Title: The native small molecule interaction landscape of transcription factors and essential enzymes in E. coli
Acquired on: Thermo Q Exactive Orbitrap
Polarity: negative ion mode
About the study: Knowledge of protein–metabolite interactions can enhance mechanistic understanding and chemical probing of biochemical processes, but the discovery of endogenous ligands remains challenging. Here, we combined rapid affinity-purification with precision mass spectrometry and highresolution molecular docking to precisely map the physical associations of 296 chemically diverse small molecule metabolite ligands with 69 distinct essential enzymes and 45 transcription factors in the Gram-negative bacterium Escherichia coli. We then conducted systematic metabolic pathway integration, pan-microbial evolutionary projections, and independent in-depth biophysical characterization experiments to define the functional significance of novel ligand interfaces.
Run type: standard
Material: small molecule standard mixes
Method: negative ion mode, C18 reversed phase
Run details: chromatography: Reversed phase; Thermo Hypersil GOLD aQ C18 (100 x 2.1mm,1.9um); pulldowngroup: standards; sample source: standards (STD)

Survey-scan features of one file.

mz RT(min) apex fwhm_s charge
325.201 4.37 7.1e4 21 -
343.248 4.37 6.5e4 21 -
409.161 4.37 4.8e4 5 -
159.007 4.37 2.4e4 43 -
427.269 4.37 2.3e4 18 -
458.881 4.37 2.3e4 6 -
487.291 4.37 2.1e4 39 -
453.285 4.37 2.1e4 11 -
317.124 4.37 1.9e4 11 -
259.155 4.37 1.9e4 18 -
477.234 4.37 1.9e4 12 -
501.306 4.37 1.7e4 6 -
169.122 4.38 6.9e4 11 -
417.211 4.38 5.9e4 24 -
180.078 4.38 5.5e4 4 -
353.215 4.38 4.6e4 34 -
385.203 4.38 4.4e4 4 -
429.212 4.38 3.4e4 18 -
260.902 4.38 2.5e4 93 -
495.202 4.38 2.2e4 7 -
469.280 4.38 2.1e4 24 -
431.265 4.38 2.1e4 32 -
513.307 4.38 2.1e4 12 -
331.140 4.38 1.8e4 13 -
367.248 4.40 6.7e4 20 -
388.140 4.40 6.1e4 6 -
238.954 4.40 5.3e4 104 -
310.931 4.40 3.9e4 32 -
315.217 4.40 3.6e4 19 -
214.948 4.40 3.1e4 22 -
352.934 4.40 3.0e4 58 -
282.936 4.40 2.4e4 14 -
281.212 4.40 2.1e4 6 -
507.201 4.40 2.1e4 6 -
157.049 4.40 2.0e4 22 -
181.159 4.40 1.8e4 6 -
419.243 4.42 6.5e4 7 -
275.150 4.42 2.4e4 108 -
275.057 4.44 2.3e4 37 -
249.038 4.44 2.2e4 31 -
327.073 4.45 6.7e4 4 -
263.072 4.45 5.6e4 5 -
261.074 4.45 4.7e4 4 -
499.327 4.45 3.7e4 7 -
245.157 4.45 3.3e4 26 -
242.183 4.45 2.9e4 5 -
411.274 4.45 2.2e4 6 -
222.009 4.45 2.1e4 5 -
401.061 4.47 7.8e4 4 -
293.098 4.47 7.5e4 4 -
291.074 4.47 6.2e4 4 -
345.039 4.47 6.0e4 4 -
267.023 4.47 5.9e4 4 -
257.048 4.47 5.9e4 11 -
433.222 4.47 5.7e4 8 -
190.018 4.47 5.7e4 91 -
485.025 4.47 5.5e4 5 -
253.111 4.47 5.4e4 4 -
463.175 4.47 5.4e4 6 -
306.045 4.47 5.3e4 98 -
385.223 4.47 5.2e4 12 -
234.025 4.47 4.5e4 125 -
351.079 4.47 3.8e4 4 -
235.022 4.47 3.6e4 109 -
457.218 4.47 3.1e4 5 -
248.041 4.47 3.0e4 53 -
491.042 4.47 2.6e4 4 -
351.218 4.47 2.4e4 20 -
373.222 4.47 2.3e4 5 -
208.990 4.47 2.0e4 41 -
297.046 4.49 7.2e4 4 -
276.053 4.49 6.8e4 67 -
260.045 4.49 4.3e4 103 -
391.040 4.49 4.2e4 4 -
381.246 4.49 3.1e4 8 -
227.092 4.49 2.9e4 64 -
218.957 4.49 2.6e4 113 -
194.905 4.50 7.0e4 23 -
301.202 4.50 5.8e4 39 -
231.050 4.50 5.2e4 95 -
427.233 4.50 4.0e4 35 -
216.038 4.50 3.8e4 55 -
471.295 4.50 3.0e4 22 -
238.912 4.50 3.0e4 112 -
204.034 4.50 2.8e4 79 -
341.143 4.52 7.8e4 52 -
232.046 4.52 7.5e4 98 -
323.222 4.52 7.5e4 16 -
525.244 4.52 6.9e4 6 -
613.242 4.52 6.3e4 6 -
385.259 4.52 6.3e4 34 -
339.216 4.52 5.3e4 21 -
441.285 4.52 5.1e4 23 -
387.274 4.52 5.0e4 5 -
465.233 4.52 4.0e4 5 -
157.072 4.52 2.9e4 6 -
217.108 4.52 2.5e4 61 -
425.291 4.54 5.4e4 52 -
455.301 4.54 4.9e4 19 -
359.243 4.54 4.7e4 31 -
